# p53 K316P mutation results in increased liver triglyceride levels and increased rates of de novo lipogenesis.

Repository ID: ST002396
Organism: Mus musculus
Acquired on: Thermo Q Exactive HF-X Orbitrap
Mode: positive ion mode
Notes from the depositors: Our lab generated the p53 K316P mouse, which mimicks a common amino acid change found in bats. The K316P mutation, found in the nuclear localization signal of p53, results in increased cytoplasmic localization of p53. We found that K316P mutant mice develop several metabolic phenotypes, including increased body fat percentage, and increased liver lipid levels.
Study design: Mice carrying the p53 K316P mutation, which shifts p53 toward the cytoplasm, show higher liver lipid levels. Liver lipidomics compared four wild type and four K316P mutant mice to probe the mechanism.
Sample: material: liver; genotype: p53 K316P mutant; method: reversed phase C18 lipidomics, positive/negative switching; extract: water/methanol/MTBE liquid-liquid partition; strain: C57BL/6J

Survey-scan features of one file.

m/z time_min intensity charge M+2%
663.4545 11.64 9.7e6 1 -
744.6266 11.64 8.9e6 1 -
852.6853 11.64 7.4e6 1 -
1186.0194 11.64 7.1e6 1 43
778.6559 11.64 5.8e6 1 -
875.7885 11.64 4.8e6 - -
900.8023 11.64 3.2e6 1 -
873.7752 11.64 3.0e6 - -
311.2585 11.64 2.9e6 - -
902.8157 11.64 2.7e6 1 -
726.6247 11.64 2.7e6 1 -
877.8045 11.64 2.2e6 - -
616.6035 11.64 2.0e6 - -
425.3266 11.64 1.8e6 - -
1092.7672 11.64 1.8e6 - -
607.4708 11.64 1.8e6 - -
1108.7824 11.64 1.7e6 - -
388.3944 11.64 1.6e6 - -
848.7707 11.64 1.6e6 - -
849.7024 11.64 1.5e6 - -
682.6349 11.64 1.5e6 - -
870.7552 11.64 1.4e6 - -
531.4056 11.64 1.4e6 - -
579.5815 11.64 1.4e6 - -
699.5959 11.64 1.3e6 - -
881.7568 11.64 1.2e6 - -
358.3682 11.64 1.1e6 - -
846.7553 11.64 1.0e6 - -
595.5303 11.66 2.9e7 1 9
730.5730 11.66 2.5e7 1 -
801.6547 11.66 1.8e7 - -
265.2528 11.66 1.2e7 - -
1264.0652 11.66 1.2e7 1 37
640.6242 11.66 8.9e6 1 -
247.2423 11.66 5.9e6 - -
692.5830 11.66 4.4e6 1 -
622.6132 11.66 4.4e6 - -
918.6949 11.66 4.0e6 1 -
1208.0850 11.66 3.7e6 - -
589.5556 11.66 3.5e6 - -
411.3473 11.66 2.3e6 - -
898.7859 11.66 2.1e6 1 -
340.3940 11.66 2.0e6 - -
712.6091 11.66 1.9e6 - -
879.7427 11.66 1.6e6 1 -
696.6499 11.66 1.3e6 - -
415.2121 11.66 1.2e6 - -
369.3001 11.66 9.1e5 - -
718.5985 11.68 1.5e7 - -
365.3053 11.68 1.2e7 - -
752.6401 11.68 1.2e7 1 -
421.3308 11.68 3.8e6 - -
848.6161 11.68 3.4e6 - -
666.5658 11.68 3.1e6 - -
914.6613 11.68 2.9e6 1 -
704.5572 11.68 2.8e6 - -
467.4102 11.68 2.7e6 - -
439.3788 11.68 2.6e6 - -
607.3920 11.68 1.7e6 - -
453.3578 11.68 1.6e6 - -
565.5194 11.68 1.4e6 - -
283.2635 11.68 1.4e6 - -
740.6764 11.68 1.4e6 - -
656.6195 11.68 1.3e6 - -
782.6059 11.71 2.2e7 1 -
367.3209 11.71 2.0e7 1 -
648.5645 11.71 8.6e6 - -
864.6451 11.71 6.1e6 - -
770.6445 11.71 4.6e6 - -
808.6215 11.71 3.7e6 - -
1290.0753 11.71 2.3e6 - -
495.4413 11.71 2.3e6 - -
877.7268 11.71 1.3e6 - -
888.6450 11.73 1.4e7 - -
854.6045 11.73 7.8e6 - -
828.5884 11.73 3.6e6 - -
732.5841 11.73 3.6e6 - -
591.5699 11.73 2.8e6 - -
1598.2398 11.73 1.5e6 - -
521.4570 11.73 1.3e6 - -
776.5925 11.75 3.2e7 1 -
1605.3173 11.75 1.6e7 - -
1679.3484 11.75 8.9e6 - -
756.5884 11.75 5.6e6 1 -
832.2419 11.75 5.4e6 1 -
792.5685 11.75 4.4e6 - -
566.5509 11.75 4.0e6 - -
263.2369 11.75 2.3e6 - -
794.6066 11.75 1.4e6 - -
324.3264 11.75 1.1e6 - -
819.6949 11.77 3.3e7 1 15
1681.3574 11.77 1.1e7 1 -
1653.3253 11.77 1.1e7 - -
1571.2490 11.77 5.7e6 1 -
529.4619 11.77 5.4e6 - -
1202.8590 11.77 2.7e6 - -
1621.2632 11.77 2.7e6 - -
1655.3421 11.79 1.5e7 1 55
218.6897 11.79 4.1e6 - -
839.7018 11.82 1.1e7 1 -
1611.8308 11.82 8.4e6 - -
218.6857 11.82 3.9e6 - -
1613.8192 11.82 3.6e6 - -
226.1201 11.82 3.2e6 - -
758.6391 11.82 2.9e6 - -
477.3943 11.82 2.9e6 - -
200.1285 11.82 2.5e6 - -
1598.8274 11.84 8.2e6 2 -
1585.8227 11.84 8.2e6 2 -
1573.2590 11.84 6.8e6 - -
1614.7997 11.84 5.1e6 2 -
814.1265 11.84 2.9e6 - -
617.5881 11.84 2.9e6 - -
788.2663 11.84 2.7e6 - -
710.5810 11.84 2.5e6 - -
1596.8199 11.86 1.1e7 - -
1614.2997 11.86 8.2e6 1 -
758.6066 11.86 7.2e6 1 -
646.6136 11.86 7.1e6 1 -
1612.2849 11.86 6.3e6 - -
1203.9892 11.86 6.0e6 - -
1545.2233 11.86 5.5e6 1 -
1569.2377 11.86 4.2e6 1 -
610.5932 11.86 3.7e6 - -
1215.9885 11.86 3.2e6 1 -
1207.9609 11.86 3.2e6 - -
886.5860 11.86 2.4e6 - -
750.5777 11.88 3.2e7 1 -
576.5716 11.88 2.7e7 1 -
664.5869 11.88 1.1e7 - -
647.5623 11.88 9.1e6 1 -
1203.4833 11.88 9.0e6 - -
523.4727 11.88 8.0e6 1 -
363.2895 11.88 5.5e6 - -
1562.2640 11.88 4.6e6 - -
766.5505 11.88 3.6e6 - -
1583.2443 11.88 3.1e6 - -
774.6014 11.90 3.1e7 1 -
633.5824 11.90 2.7e7 1 10
549.4883 11.90 2.3e7 1 -
1619.3309 11.90 1.4e7 1 56
824.6189 11.90 1.2e7 - -
620.5984 11.90 1.2e7 1 -
262.2531 11.90 1.1e7 1 -
584.5770 11.90 8.4e6 1 -
894.6939 11.90 8.3e6 1 -
876.6857 11.90 7.6e6 1 -
626.5862 11.90 5.5e6 - -
801.6215 11.90 4.2e6 - -
594.5831 11.90 3.4e6 - -
684.6003 11.90 3.4e6 - -
558.5621 11.90 2.5e6 - -
877.6387 11.90 2.2e6 - -
797.5880 11.90 1.8e6 - -
811.6895 11.93 2.2e7 1 -
848.6388 11.93 1.7e7 1 22
612.6089 11.93 1.3e7 1 -
668.5954 11.93 1.3e7 1 -
669.5432 11.93 9.5e6 1 -
616.5645 11.93 8.0e6 - -
493.3893 11.93 5.1e6 1 -
675.4964 11.93 4.9e6 1 -
740.6405 11.93 4.7e6 1 -
797.6270 11.93 4.7e6 1 -
467.3736 11.93 4.4e6 - -
748.5875 11.93 3.1e6 - -
607.5654 11.93 3.0e6 - -
858.6389 11.93 3.0e6 - -
804.5531 11.93 2.2e6 - -
836.6155 11.93 2.1e6 - -
572.5772 11.93 1.6e6 - -
566.5706 11.93 1.4e6 - -
667.6033 11.93 1.2e6 - -
599.5041 11.95 1.8e7 1 -
737.5697 11.95 1.5e7 1 -
659.5231 11.95 1.2e7 1 8
435.3473 11.95 1.0e7 1 -
591.5354 11.95 6.2e6 1 -
753.5436 11.95 5.0e6 1 -
633.5081 11.95 4.5e6 1 -
654.6380 11.95 4.1e6 - -
715.5873 11.95 4.1e6 - -
1305.1299 11.95 3.7e6 1 -
631.5292 11.95 3.5e6 1 -
327.2895 11.95 1.6e6 - -
770.5643 11.95 1.5e6 - -
353.3053 11.95 1.3e6 - -
727.5283 11.97 2.7e7 1 19
381.3001 11.97 1.5e7 1 -
355.2845 11.97 1.4e7 1 -
689.5722 11.97 1.3e7 1 -
628.5533 11.97 1.3e7 - -
750.6612 11.97 8.6e6 1 -
764.6767 11.97 6.5e6 1 -
656.5733 11.97 5.8e6 1 -
263.2372 11.97 5.6e6 - -
1348.0880 11.97 5.4e6 - -
1617.3289 11.97 4.8e6 - -
663.5547 11.97 4.4e6 - -
1091.7645 11.97 4.4e6 1 -
722.6320 11.97 3.8e6 1 -
1495.2134 11.97 2.7e6 1 -
617.5495 11.97 2.4e6 - -
389.3054 11.97 2.0e6 - -
653.5495 11.97 2.0e6 - -
537.5365 11.97 1.8e6 - -
762.6612 11.97 1.7e6 - -
890.6609 11.97 1.4e6 - -
992.7470 11.97 1.3e6 - -
586.5928 11.99 2.9e7 1 16
1590.3088 11.99 1.8e7 1 55
578.6604 11.99 1.7e7 1 -
622.6140 11.99 1.5e7 1 -
880.6776 11.99 1.2e7 1 23
838.6829 11.99 1.1e7 1 -
830.6639 11.99 1.0e7 1 -
800.6180 11.99 8.4e6 - -
659.5970 11.99 6.2e6 1 -
945.8101 11.99 5.1e6 1 -
746.6325 11.99 4.8e6 - -
574.5928 11.99 4.6e6 - -
580.6400 11.99 4.6e6 - -
832.6226 11.99 4.5e6 - -
776.6786 11.99 4.4e6 - -
758.6286 11.99 3.7e6 1 -
433.3315 11.99 2.7e6 - -
873.7755 11.99 2.5e6 - -
851.6737 11.99 2.2e6 - -
340.3941 11.99 2.2e6 - -
748.6462 11.99 2.2e6 - -
340.3578 11.99 1.9e6 - -
744.5537 11.99 1.6e6 - -
778.6086 11.99 1.5e6 - -
283.2828 11.99 1.3e6 - -
565.5195 11.99 1.2e6 - -
928.7594 11.99 1.2e6 - -
324.3264 11.99 1.2e6 - -
598.4915 11.99 1.1e6 - -
902.7410 11.99 8.5e5 - -
878.6980 12.01 1.3e7 1 -
804.6481 12.01 9.3e6 1 -
789.6198 12.01 4.8e6 - -
673.5764 12.01 4.5e6 1 -
690.6040 12.01 3.2e6 - -
860.7330 12.01 3.1e6 - -
800.6560 12.01 1.7e6 - -
901.8050 12.01 1.4e6 - -
792.5559 12.01 1.3e6 - -
850.7851 12.01 1.3e6 - -
805.5562 12.01 1.2e6 - -
763.5879 12.01 1.2e6 - -
667.5284 12.01 1.0e6 - -
666.6404 12.04 9.0e6 1 -
695.5598 12.04 4.9e6 - -
617.5131 12.04 4.7e6 1 -
705.5009 12.04 4.5e6 - -
213.1640 12.04 4.0e6 - -
812.5481 12.04 3.0e6 - -
911.7325 12.04 2.0e6 - -
657.5439 12.04 1.9e6 - -
201.1639 12.04 1.7e6 - -
811.6667 12.06 3.3e7 1 -
855.6956 12.06 1.7e7 - -
648.6294 12.06 9.4e6 1 -
849.6843 12.06 8.1e6 1 -
688.6223 12.06 5.5e6 1 -
643.5279 12.06 5.5e6 1 -
1445.4036 12.06 5.1e6 - -
877.7287 12.06 4.5e6 - -
809.5878 12.06 3.2e6 - -
752.5898 12.06 3.2e6 - -
904.7093 12.06 1.2e6 - -
656.5960 12.08 2.6e7 1 10
744.5929 12.08 2.2e7 1 16
852.6840 12.08 2.1e7 1 -
918.6934 12.08 2.1e7 1 -
310.3106 12.08 1.6e7 1 -
765.5225 12.08 1.6e7 1 -
640.6250 12.08 1.0e7 1 -
615.5802 12.08 9.8e6 - -
694.7199 12.08 6.5e6 - -
634.6134 12.08 5.9e6 1 -
680.7037 12.08 5.6e6 - -
598.5922 12.08 4.7e6 1 -
709.5548 12.08 4.6e6 - -
780.5537 12.08 4.3e6 - -
309.3266 12.08 4.1e6 - -
645.4905 12.08 4.1e6 - -
596.5978 12.08 3.8e6 - -
535.3789 12.08 3.2e6 - -
772.6181 12.08 2.8e6 1 -
813.6213 12.08 2.8e6 - -
578.5883 12.08 2.7e6 - -
1177.8290 12.08 2.6e6 - -
771.6050 12.08 2.5e6 - -
603.4418 12.08 2.3e6 - -
467.3164 12.08 2.1e6 - -
815.6350 12.08 1.8e6 - -
283.2633 12.08 1.4e6 - -
828.5526 12.08 1.4e6 - -
836.5459 12.08 1.4e6 - -
399.2534 12.08 1.2e6 - -
718.6329 12.08 1.2e6 - -
339.3453 12.08 1.1e6 - -
776.6527 12.11 2.3e7 1 12
856.6789 12.11 1.6e7 1 -
1588.3582 12.11 5.3e6 1 -
891.6536 12.11 3.8e6 1 -
678.6382 12.11 2.3e6 - -
1610.3350 12.11 2.0e6 - -
899.7907 12.11 1.3e6 - -
790.5371 12.11 1.1e6 - -
395.3162 12.11 1.1e6 - -
1624.3464 12.13 2.8e7 1 61
783.6747 12.13 2.1e7 - -
807.6932 12.13 5.0e6 1 -
834.6409 12.13 3.7e6 - -
1185.8451 12.13 3.4e6 1 -
900.6020 12.13 2.1e6 - -
901.6112 12.13 2.1e6 - -
1201.8669 12.13 1.8e6 - -
813.5496 12.13 1.5e6 - -
226.1205 12.13 9.7e5 - -
906.2596 12.15 8.8e6 - -
907.2597 12.15 8.2e6 - -
908.2581 12.15 7.9e6 1 31
250.2531 12.15 5.2e6 - -
881.6258 12.15 2.0e6 - -
908.6408 12.15 1.3e6 - -
522.5984 12.15 1.2e6 - -
694.5985 12.17 3.1e7 1 10
630.5803 12.17 3.0e7 - -
699.5540 12.17 2.0e7 1 9
720.6146 12.17 1.6e7 1 16
725.5698 12.17 1.0e7 1 -
421.3313 12.17 8.4e6 - -
608.5983 12.17 6.1e6 1 -
715.5280 12.17 5.3e6 1 -
397.3317 12.17 4.5e6 - -
572.5771 12.17 4.5e6 - -
662.6070 12.17 4.4e6 1 -
624.6296 12.17 4.3e6 - -
808.6624 12.17 4.1e6 - -
623.5043 12.17 3.6e6 - -
563.5403 12.17 3.5e6 1 -
267.2110 12.17 3.1e6 - -
668.5829 12.17 2.8e6 - -
423.3471 12.17 2.7e6 - -
741.5462 12.17 2.7e6 1 -
673.5374 12.17 1.7e6 - -
790.6282 12.17 1.6e6 - -
806.6911 12.17 1.5e6 - -
563.5039 12.17 1.5e6 - -
607.6211 12.17 1.3e6 - -
1206.3159 12.17 1.3e6 - -
649.5191 12.17 9.5e5 - -
579.5354 12.19 2.4e7 1 8
367.3211 12.19 2.3e7 1 -
687.5317 12.19 8.7e6 - -
828.6823 12.19 7.5e6 1 -
830.7092 12.19 7.3e6 - -
831.6997 12.19 7.0e6 1 -
695.5593 12.19 6.6e6 - -
808.6228 12.19 6.2e6 - -
650.6449 12.19 5.3e6 1 -
920.7063 12.19 4.1e6 1 -
262.2532 12.19 3.0e6 - -
878.7355 12.19 2.0e6 - -
884.7342 12.19 1.7e6 1 -
537.4882 12.19 1.7e6 - -
772.6576 12.19 1.6e6 - -
642.5661 12.19 1.6e6 - -
918.7275 12.19 1.4e6 - -
937.7507 12.19 1.3e6 - -
666.6040 12.22 2.4e7 1 10
668.6557 12.22 1.3e7 1 -
758.6067 12.22 4.9e6 1 -
649.5775 12.22 3.8e6 - -
1294.1136 12.22 2.2e6 - -
841.6897 12.22 1.9e6 - -
889.6911 12.22 1.6e6 1 -
641.5126 12.22 1.3e6 - -
746.6362 12.22 1.3e6 - -
883.6873 12.22 1.2e6 - -
365.1061 12.22 1.0e6 - -
644.5316 12.22 9.3e5 - -
640.5883 12.24 3.0e7 1 10
619.5280 12.24 2.2e7 1 10
661.5158 12.24 1.0e7 1 -
313.2739 12.24 9.5e6 1 -
614.5724 12.24 4.8e6 - -
1268.0987 12.24 4.2e6 - -
439.3788 12.24 3.0e6 1 -
851.7138 12.24 2.8e6 - -
635.5013 12.24 2.4e6 - -
876.6485 12.24 1.7e6 - -
892.7126 12.24 1.5e6 - -
589.5195 12.24 1.2e6 - -
754.6561 12.24 1.2e6 - -
590.4867 12.24 8.5e5 - -
